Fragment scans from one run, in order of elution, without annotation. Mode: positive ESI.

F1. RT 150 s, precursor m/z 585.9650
mz,intensity
183.0631,99
201.1235,84
221.0707,99
247.1384,75
253.0899,117
253.1537,87
257.1871,72
271.1246,72
281.1272,99
289.1270,75
312.1597,87
315.2056,75
325.1336,75
337.1031,224
337.1817,75
338.1021,81
343.1998,72
353.0888,84
380.7012,75
417.2264,69
425.1789,75
426.7218,84
469.2191,96
471.8671,78
480.2192,132
481.7331,126
505.6764,72
523.3312,72
544.5178,78
545.6921,78
550.9482,132
560.8295,99
562.1580,72
580.6830,75
583.7989,96
585.9667,999

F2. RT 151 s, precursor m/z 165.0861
mz,intensity
93.0686,65
103.0570,54
105.0322,999
105.0685,54
106.0346,170
107.0447,77
107.0826,51
109.0444,65
113.9616,62
114.0572,62
116.0361,77
119.0473,54
119.0846,60
123.0369,62
125.0998,43
131.0016,65
132.0550,60
136.0441,79
137.0547,62
139.0754,62
139.9780,136
141.9743,65
143.0592,68
147.0789,74
149.0560,74
149.0910,57
149.1167,60
149.9663,60
163.0096,79
163.0746,451
165.0862,133

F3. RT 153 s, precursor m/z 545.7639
mz,intensity
76.0424,45
120.0785,180
129.1107,51
137.0564,43
146.1022,43
149.0687,41
163.0732,84
233.0725,53
249.1131,53
251.0870,41
267.1289,88
283.1918,43
309.1233,58
330.1365,45
334.1585,45
337.1031,220
339.1402,46
342.1578,71
365.1353,51
373.1629,40
412.7032,192
413.1996,43
443.1866,43
453.3000,43
477.7246,40
486.2355,109
487.2245,40
500.2246,107
504.5506,41
516.3280,46
536.7624,61
537.2586,103
543.1803,50
543.2290,40
543.2918,43
545.7668,999

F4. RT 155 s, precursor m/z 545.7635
mz,intensity
120.0646,29
120.0796,45
131.0472,21
165.0901,21
181.0515,38
199.0565,21
212.0660,26
212.1340,21
229.0908,22
233.0747,30
245.0613,24
249.1248,25
267.1301,143
271.1128,32
291.1035,29
299.1227,31
337.1027,121
344.1208,40
358.1917,23
386.1801,21
412.6998,32
413.2021,29
433.6992,21
457.2350,25
465.2119,20
483.1888,43
486.2397,153
486.7351,78
487.2358,63
500.2176,58
509.5063,21
527.2360,22
535.1842,28
536.7615,81
537.2646,38
545.7658,999

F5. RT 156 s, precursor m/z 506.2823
mz,intensity
103.0530,46
107.0859,48
110.0696,144
117.0672,44
119.0755,48
120.0799,46
129.0655,69
131.0495,48
133.0990,44
136.0824,73
137.0524,43
156.0736,39
157.0990,41
158.1299,39
158.9485,39
159.1215,41
164.0699,43
173.0989,41
181.0459,43
203.0992,44
205.0846,39
207.0968,75
245.1142,41
321.0995,41
328.0698,43
365.1385,50
392.1640,55
408.6936,41
411.1612,43
446.8102,48
469.4044,41
469.8223,50
486.2676,66
488.2752,140
503.2830,43
506.2860,999

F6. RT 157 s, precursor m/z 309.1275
mz,intensity
97.0597,33
109.0659,38
110.9887,31
127.0775,36
155.9052,36
166.0879,44
183.0228,33
189.0673,35
199.1042,36
201.1078,38
224.0655,41
228.9967,31
231.0261,35
231.0473,31
234.0840,207
235.0109,35
235.0888,25
275.1247,33
278.1106,41
279.1230,21
289.1367,28
292.1832,46
307.1153,79
307.1501,33
309.1287,999

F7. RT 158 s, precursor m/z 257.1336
mz,intensity
95.0837,67
98.0592,76
99.0421,67
100.0816,70
105.0301,61
105.0669,67
113.0614,73
123.0435,58
123.0797,67
125.0928,58
129.0655,55
150.0821,67
157.0541,55
157.0894,58
158.0998,64
163.0738,50
177.0924,58
177.1321,64
180.0734,76
181.1609,55
183.0147,55
200.0984,76
201.1060,50
205.1216,55
209.0900,58
212.1282,55
217.0999,58
219.0759,61
220.2162,58
221.1051,55
223.1330,47
227.0903,64
239.1250,73
241.0720,58
255.1156,55
257.1342,999

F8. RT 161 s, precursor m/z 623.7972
mz,intensity
120.0777,96
124.0778,62
182.0788,200
201.1178,62
203.1013,84
223.1438,62
231.1046,101
247.1062,94
281.1311,155
283.1452,173
292.1342,109
293.1121,89
308.1530,59
311.1393,101
337.1049,96
355.6863,64
362.6682,64
365.1322,155
365.9051,67
366.1428,79
367.2031,74
369.2148,81
376.1722,59
389.6953,62
406.1613,67
446.6588,59
457.1954,67
485.2128,62
489.2356,74
510.2467,62
533.2637,64
592.7705,64
614.8024,74
620.3643,74
621.1987,121
623.7984,999

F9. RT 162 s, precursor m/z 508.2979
mz,intensity
110.0705,167
118.0710,59
118.0861,57
133.0622,62
135.0511,59
143.0828,57
145.0228,65
156.0724,97
167.0666,59
171.0412,54
175.1110,67
176.8834,62
181.0469,108
182.0638,67
197.1201,81
201.1094,54
211.0791,65
211.1090,57
214.1251,59
236.1155,65
267.1662,70
283.1496,70
289.2170,54
310.2027,57
323.1440,59
343.1108,78
344.1575,73
367.0240,57
393.2001,108
418.2911,57
442.4962,59
451.2282,70
467.1800,57
489.2652,83
490.2859,97
508.3013,999

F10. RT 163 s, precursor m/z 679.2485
mz,intensity
95.0818,41
105.0323,43
111.0935,37
140.0761,37
179.0929,39
184.0005,37
240.1253,31
243.1106,33
267.0720,33
293.1219,33
296.0599,41
309.0797,34
333.2105,36
335.1584,39
337.1042,566
337.1661,44
338.1099,119
342.2055,34
351.7191,34
365.1344,999
365.1928,50
366.0801,33
366.1357,187
367.1902,33
390.1390,37
410.1137,41
413.1430,33
422.2406,46
476.1872,39
494.9857,40
502.7301,52
512.3150,34
522.2676,44
524.2004,37
558.9337,36
597.5822,33

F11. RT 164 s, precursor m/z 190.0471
mz,intensity
89.0374,72
91.0523,58
107.0826,55
116.0477,64
117.0320,69
117.0600,61
117.1073,55
118.0623,66
119.0473,58
121.0973,58
126.9914,55
128.0601,75
133.0991,61
133.9881,58
139.9803,61
140.9693,64
144.0423,173
145.0276,95
147.0438,66
147.9682,66
149.0415,66
150.0626,84
155.1044,127
156.0964,72
159.0538,55
161.0912,55
162.0522,231
167.0090,72
167.9736,52
171.0672,58
172.0369,999
173.0453,153
173.1355,58
175.1084,66
179.1062,58
190.0492,243

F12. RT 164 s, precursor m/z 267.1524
mz,intensity
98.0632,60
102.0945,55
117.0729,55
123.1185,112
125.0541,60
128.0556,55
130.0499,72
141.0874,63
149.0560,55
150.9920,60
155.1242,63
156.0517,55
169.0786,57
171.1140,55
177.0818,57
183.0888,80
187.0714,66
189.1287,55
191.1075,63
197.0475,55
198.0563,63
207.0931,60
209.1130,55
227.9960,69
231.0956,55
231.1379,86
237.1523,60
245.0395,55
248.1365,80
249.1072,169
249.1397,55
250.1098,66
254.0624,69
265.1083,135
265.1403,244
267.1561,999

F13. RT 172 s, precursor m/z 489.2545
mz,intensity
105.0710,39
107.0489,37
119.0829,37
121.0378,210
122.0399,42
132.0848,49
139.0481,93
142.0766,39
157.0996,37
159.0839,39
163.0748,63
169.1018,37
177.1004,37
181.0457,42
189.0891,53
195.9634,42
197.1034,46
199.0649,44
203.1049,39
221.1158,76
249.1272,41
251.0986,44
261.1078,39
267.1500,41
335.1113,48
366.0611,39
374.1159,39
382.1185,44
409.1882,48
420.3838,56
442.6594,41
471.2491,56
472.2504,90
486.2531,46
486.9022,49
489.2594,999

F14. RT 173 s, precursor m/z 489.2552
mz,intensity
93.0429,65
121.0383,204
122.0421,55
124.0325,60
128.0624,65
131.0244,53
133.0648,62
139.0493,156
171.0308,53
175.0716,108
210.0398,55
232.1334,58
235.0658,53
255.1061,53
265.0451,53
265.1390,58
273.0740,53
293.0878,58
297.1008,62
301.1342,67
306.0185,55
327.0849,70
327.1219,89
329.1272,204
330.1328,67
333.6679,60
347.1457,86
358.1127,65
368.2211,60
371.1339,60
402.8385,77
426.1553,53
469.1503,62
471.2482,161
472.2469,70
489.2590,999

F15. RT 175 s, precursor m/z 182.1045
mz,intensity
101.0938,24
107.0687,119
111.0113,29
113.0263,19
129.0191,33
131.0363,32
145.0152,29
147.0340,21
149.0474,22
154.0728,55
163.0245,31
163.1320,932
164.1350,82
182.1047,999

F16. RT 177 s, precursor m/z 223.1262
mz,intensity
107.0695,80
117.0642,45
119.0848,37
120.0755,39
123.0324,39
128.0488,39
131.0393,36
133.0576,51
141.9529,41
145.9532,51
149.0939,73
151.0725,45
151.1092,45
152.0687,36
157.0533,37
163.1299,210
169.0681,39
171.0125,36
173.0465,37
175.0714,41
181.0912,36
182.9662,45
189.0917,36
194.9682,47
201.0754,52
203.1104,39
207.1081,49
208.0677,37
209.1416,52
213.1689,36
214.1203,208
215.1182,41
216.1108,45
219.0868,65
220.1010,39
223.1279,999

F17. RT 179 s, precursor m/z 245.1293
mz,intensity
104.0689,58
105.0689,64
107.0817,64
121.0666,75
130.1191,75
131.0380,61
133.0462,67
133.0783,64
139.1129,67
141.0873,61
148.0334,61
162.0591,61
163.1137,55
163.9756,55
164.1157,67
165.0441,55
168.9958,61
171.0932,67
171.1218,67
183.1001,105
185.1116,99
187.0115,73
189.0836,64
191.0598,61
198.1842,999
199.0395,58
199.1832,203
201.0806,105
202.9745,61
206.1364,75
207.1281,81
213.1110,67
219.0817,67
226.1444,64
228.1460,58
232.0788,58

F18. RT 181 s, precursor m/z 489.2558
mz,intensity
105.0706,42
119.0581,46
121.0394,105
135.0765,59
139.0461,42
144.0928,48
147.0818,40
157.0939,46
167.0706,40
181.0832,40
186.1181,40
188.1470,42
193.0712,44
199.1040,40
201.0219,42
208.0706,40
209.0295,40
209.0851,51
210.0843,40
250.1102,53
251.1395,42
261.1108,44
286.2155,46
289.1020,42
325.1628,46
326.1674,44
345.1355,44
346.7070,48
349.1583,46
402.1403,44
417.0923,44
453.2334,42
471.2516,215
472.2455,99
487.2429,72
489.2555,999

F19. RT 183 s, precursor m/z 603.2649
mz,intensity
153.0216,24
163.0720,21
189.0413,21
191.0419,28
209.0461,280
210.0509,58
227.0582,390
228.0608,62
245.0666,322
246.0695,70
249.0581,20
263.0790,177
264.0821,21
265.0813,31
279.1924,24
365.1326,37
413.1936,28
415.1622,999
416.1648,234
417.1716,59
433.1743,62
553.5272,24

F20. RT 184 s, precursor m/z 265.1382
mz,intensity
97.0636,67
102.0463,84
113.0952,77
119.0842,114
125.0665,74
125.1186,67
128.0623,70
129.0407,87
130.0410,70
135.0766,74
139.1083,94
145.0683,110
155.0573,87
157.0516,67
159.1214,84
165.0413,74
167.1032,137
173.0574,164
175.0347,67
182.1013,90
191.1011,67
197.0726,67
197.1159,97
207.1024,67
208.1037,70
209.0526,74
209.0871,87
209.1147,555
217.0830,94
218.0413,84
219.1126,80
225.1440,77
245.0641,84
249.1467,304
263.1255,127
265.1403,999

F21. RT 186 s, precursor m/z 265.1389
mz,intensity
101.0585,21
106.0555,22
121.0622,19
141.0875,29
144.0570,24
155.1067,18
156.0527,18
157.0989,18
167.1028,45
172.8556,23
173.1132,30
178.0407,20
185.0420,21
185.0792,28
187.0060,18
187.0760,18
187.1083,19
191.0340,21
192.0834,18
193.1015,18
194.0974,21
205.0815,29
208.1394,21
209.1160,165
211.1909,18
215.1095,23
218.0694,21
219.1009,18
220.0892,25
223.0843,18
229.1444,44
231.1347,23
246.1703,18
249.1428,59
256.1327,18
265.1390,999

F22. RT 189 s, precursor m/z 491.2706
mz,intensity
108.0860,85
114.1039,89
121.0392,89
123.0854,120
129.0610,93
139.0515,89
140.0530,81
141.9767,105
150.0504,81
161.0584,97
171.1192,143
177.0894,81
183.1008,89
184.0759,77
185.0862,89
193.0810,166
198.1402,81
216.0729,77
217.1292,89
283.0225,81
289.1426,178
307.1080,85
313.1455,120
321.1136,81
328.1489,89
335.1003,93
404.2003,89
427.1408,81
445.1642,89
471.2477,159
472.2710,112
473.2629,364
474.2684,85
482.2979,81
489.2594,364
491.2745,999

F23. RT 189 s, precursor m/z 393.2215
mz,intensity
102.0644,91
107.0838,88
114.0657,77
116.0725,91
133.0806,84
145.0994,105
149.0584,81
165.0927,98
173.9973,95
175.1478,81
176.0726,91
177.0898,140
178.0918,109
192.0774,77
193.0800,144
195.1191,158
216.9300,77
220.1749,81
233.0732,175
247.0871,84
251.0472,186
252.1425,105
257.1584,91
260.0679,88
262.1524,168
273.0345,77
274.9795,81
277.1396,88
286.0475,95
289.2644,77
313.1053,77
317.1974,123
337.1050,112
357.1990,84
391.2099,126
393.2226,999

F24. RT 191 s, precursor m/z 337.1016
mz,intensity
137.0616,24
149.0608,27
169.0267,19
184.1325,23
185.1158,22
201.1093,19
218.0734,22
224.0058,23
224.1040,22
251.0669,21
251.1072,24
258.1220,21
259.1629,18
264.9576,26
275.0551,20
276.1774,30
286.1112,19
287.0940,26
289.0857,19
291.2016,20
303.1591,20
303.1937,26
319.1459,20
334.7181,27
335.0791,21
335.1382,13
335.1808,172
337.1035,999

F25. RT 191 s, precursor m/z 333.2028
mz,intensity
105.0330,395
106.0391,76
121.0688,73
130.0385,80
141.0188,73
143.0375,76
147.0384,64
149.0583,999
150.0605,99
151.0687,80
153.0903,67
156.0565,70
156.1136,73
161.0583,73
176.0751,67
178.0805,70
179.1061,67
185.1131,60
199.0535,92
199.1096,64
211.0522,67
232.0908,64
243.0670,80
247.0758,70
258.1028,64
271.1584,67
272.0956,64
275.0782,64
280.1798,64
283.0692,64
286.0809,64
298.1000,89
300.1446,73
310.1745,67
313.1579,64
315.1972,99

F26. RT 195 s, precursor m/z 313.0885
mz,intensity
99.0420,43
105.0323,262
108.0549,57
109.0252,49
123.0456,42
127.0371,85
131.0857,45
132.0572,68
133.0628,62
136.0161,51
149.0578,999
150.0617,79
151.0370,236
152.0385,60
155.0051,55
169.0483,45
176.0539,42
177.0907,53
181.0626,47
183.0737,45
185.1292,47
208.0762,43
209.1128,43
219.0845,57
221.0547,43
223.0684,43
253.0617,43
272.0298,45
279.1359,140
279.1900,45
295.0778,98
297.2032,60
311.0889,53
311.1434,60
311.1793,60
311.2552,45

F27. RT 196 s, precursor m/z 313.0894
mz,intensity
105.0315,672
108.0177,96
109.0305,83
113.0613,69
119.0894,73
127.1078,76
149.0587,999
149.0971,76
150.0596,228
151.0381,337
152.0392,83
158.9859,73
163.0348,76
165.0669,79
175.0293,86
175.1108,76
177.0922,99
193.1622,76
205.1213,79
206.1020,73
210.0856,83
230.0748,99
251.1298,73
253.1028,73
255.1376,76
261.1524,73
269.0570,76
271.0470,76
272.0331,79
275.0649,93
279.1589,83
279.1954,73
295.0793,109
297.1895,79
310.0973,86
311.1450,165

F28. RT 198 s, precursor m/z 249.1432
mz,intensity
94.0435,441
105.0322,511
107.0837,604
109.0991,534
117.0190,465
125.0941,465
126.0632,674
147.1083,488
151.0725,488
163.1136,465
165.0159,581
167.1091,534
191.1005,441
200.0168,441
203.1416,604
205.1470,651
210.1146,441
211.0815,511
219.0875,511
223.0991,441
229.0809,511
229.1260,441
231.1347,325
232.0605,441
233.1582,511
237.0419,697
247.0845,999

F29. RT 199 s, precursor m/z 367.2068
mz,intensity
149.1045,20
201.0882,25
213.0992,32
221.0843,20
249.0674,20
251.1254,149
267.1606,40
291.1554,25
293.1335,24
309.1640,58
309.2159,22
310.1626,26
314.1826,20
341.1358,23
365.1334,999
365.1916,63
367.2060,310

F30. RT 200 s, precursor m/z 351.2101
mz,intensity
97.0615,32
109.0575,29
126.0989,30
138.0667,44
145.1065,36
155.0621,33
162.0312,29
163.1111,33
185.1150,33
194.1196,30
211.0378,30
220.0892,30
231.0772,46
232.0211,30
233.0884,36
235.0716,33
251.1225,37
272.1644,36
279.1092,32
291.0794,33
293.1333,75
293.1795,40
308.1923,32
309.1249,39
317.2149,32
331.1810,34
331.2352,39
332.1912,30
333.1983,57
333.2304,36
336.2183,30
339.0532,30
349.1285,30
349.1595,57
349.1978,85
351.2132,999

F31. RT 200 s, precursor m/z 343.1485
mz,intensity
105.0323,640
106.0339,66
107.0426,45
109.0596,41
135.1134,48
137.0585,66
141.0920,38
145.0969,39
156.0466,38
161.9932,47
163.0734,999
164.0763,118
165.0849,41
166.0954,45
171.0983,39
175.0705,56
177.0923,38
181.0467,41
189.0628,50
191.0890,68
196.9469,38
199.0567,63
205.0901,41
211.1649,39
226.1384,41
231.0809,41
243.1445,43
248.1144,43
263.1032,50
289.1775,43
304.0667,41
309.1583,48
309.2129,43
311.1288,39
329.1940,54
341.2459,50

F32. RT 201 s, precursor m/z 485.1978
mz,intensity
91.0573,139
93.0686,109
121.0631,363
123.0332,67
125.0564,124
127.0393,82
139.0372,88
139.0742,999
149.0583,70
153.0508,106
154.0607,166
157.0860,397
170.0596,91
178.0553,70
185.0796,539
186.0818,97
188.1033,79
233.0777,121
250.1510,133
254.1573,73
261.1097,109
265.1096,136
267.1562,70
283.1143,215
289.1538,82
293.0988,91
301.1248,466
311.1100,79
316.1414,76
329.0244,73
337.1040,173
348.1107,76
364.7116,76
377.7159,85
449.2758,70
482.2660,70

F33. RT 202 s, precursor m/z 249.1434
mz,intensity
92.0604,94
105.0322,94
107.0858,79
110.9697,87
135.0833,87
137.0942,75
143.0517,87
144.0451,94
147.0263,79
150.9747,87
153.0239,83
153.0509,75
161.0331,98
173.0700,90
177.1399,75
179.0608,75
189.0178,75
189.0865,87
190.1539,87
193.0490,94
193.0849,87
197.0362,79
198.0505,98
203.0537,118
203.1415,94
209.0671,75
210.0428,94
211.0291,79
215.1385,90
221.0636,79
228.0708,106
229.1380,75
233.0622,106
233.0883,94
247.0903,153
249.1462,999

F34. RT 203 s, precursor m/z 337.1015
mz,intensity
131.1085,20
149.0656,16
160.1185,17
171.0983,16
173.0072,16
177.1293,20
181.0002,16
181.0482,54
196.1636,16
201.0867,16
202.1170,17
218.1233,17
220.0833,16
221.1214,20
231.0863,19
257.1422,16
258.1155,18
266.1400,16
267.1367,18
276.1938,20
277.0735,19
281.0923,16
289.1239,24
293.0841,16
293.2033,20
293.2543,16
297.1108,16
310.0939,18
315.1806,16
317.1657,18
321.1704,20
322.1046,16
330.1289,16
335.1179,27
335.1829,214
337.1032,999

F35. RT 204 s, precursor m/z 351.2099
mz,intensity
113.0656,59
117.0577,45
118.9193,42
127.0739,49
128.9819,40
131.0471,44
150.0869,40
151.0925,55
156.0391,51
173.0470,45
174.0496,45
174.1047,47
191.0597,113
196.0607,40
209.0610,44
225.0574,44
235.0881,111
236.0960,75
247.1352,55
264.1782,51
276.2005,44
277.0978,59
282.9487,47
293.1347,55
295.0582,45
300.1962,44
300.9890,45
307.1391,79
308.1504,44
310.1290,45
323.2296,44
333.2004,99
349.1272,57
349.1626,85
349.1964,180
351.2122,999

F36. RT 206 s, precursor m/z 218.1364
mz,intensity
101.0561,79
111.0431,252
112.0459,27
121.0250,25
124.0068,27
124.0799,23
125.0562,26
128.0622,31
129.0522,272
130.0589,24
137.0954,23
143.0826,26
147.0408,23
147.0606,65
160.9919,23
165.0937,21
175.0056,27
175.1161,22
179.1007,27
183.0999,80
184.1134,21
188.0651,24
188.9003,26
189.0889,21
191.0248,21
191.1147,22
198.0869,22
201.1106,999
201.1434,42
202.0802,27
202.1134,158
203.1148,59
207.0908,24
216.1341,21
218.1368,27

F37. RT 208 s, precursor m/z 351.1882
mz,intensity
105.0322,204
121.0272,245
123.0831,234
129.0541,214
137.0337,214
139.0367,336
141.0235,255
143.0850,214
145.0514,214
146.0588,214
154.0808,245
154.1230,642
170.0571,724
171.0643,999
172.0671,550
181.1334,397
182.0798,265
183.0576,234
209.1157,214
221.1286,255
225.1069,805
231.1347,255
233.1460,234
235.1051,214
247.1726,296
253.1021,316
259.1259,265
267.0490,245
297.1505,234
299.1946,550
306.1678,214
315.1901,357
333.1340,214
333.1957,234
349.1620,479
349.1949,734

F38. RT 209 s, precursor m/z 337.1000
mz,intensity
95.0836,18
105.0322,18
106.0350,16
120.0864,15
127.0339,16
127.0720,14
133.0668,14
135.0395,14
142.0714,14
165.1309,16
167.1014,14
167.9738,15
177.1267,14
179.0104,14
182.0637,17
183.0845,14
185.0776,14
185.9852,14
187.1474,14
191.1450,16
193.1541,14
198.1457,14
215.1036,15
218.0705,18
219.0787,21
220.1718,14
239.9988,16
265.2522,14
275.0717,14
285.1805,14
294.1676,16
299.2050,16
300.1009,19
321.2133,17
335.1823,122
337.1029,999

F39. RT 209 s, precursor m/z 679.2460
mz,intensity
105.0363,68
131.0835,44
133.0943,46
147.1156,41
180.0439,41
181.0457,79
195.0653,42
243.1012,41
245.1607,41
252.0790,41
281.1624,46
289.0648,44
295.0344,41
303.1349,41
313.0862,57
335.1838,52
337.1032,653
337.1992,61
338.1053,150
349.1769,44
350.1919,42
356.7255,41
365.1338,999
365.1894,51
366.1403,340
367.1392,68
377.2177,42
424.9902,42
433.1608,41
457.2735,44
458.1225,41
465.2823,46
581.2412,41
619.5488,42
624.7310,44
675.3867,54

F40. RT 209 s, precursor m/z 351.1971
mz,intensity
93.0350,221
109.0306,211
111.0400,211
125.0963,269
127.0373,365
128.0429,423
134.1008,211
135.0719,221
139.0372,355
147.0770,221
151.0920,355
154.1218,960
165.0645,202
170.0546,471
171.0653,970
171.1139,221
175.1241,231
179.1106,202
181.1318,711
182.0959,202
182.1388,231
193.9590,211
195.1059,211
221.0725,374
225.1102,999
226.1244,221
228.1160,240
251.1646,211
253.1019,259
261.0980,211
264.1411,269
273.1165,221
279.1704,384
299.0950,211
315.1946,394
349.1966,480

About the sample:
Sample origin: Homo sapiens
Instrument: maXis
Study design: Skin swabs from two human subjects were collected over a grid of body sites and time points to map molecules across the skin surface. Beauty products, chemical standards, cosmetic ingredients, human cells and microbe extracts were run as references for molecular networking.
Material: skin swab
Study: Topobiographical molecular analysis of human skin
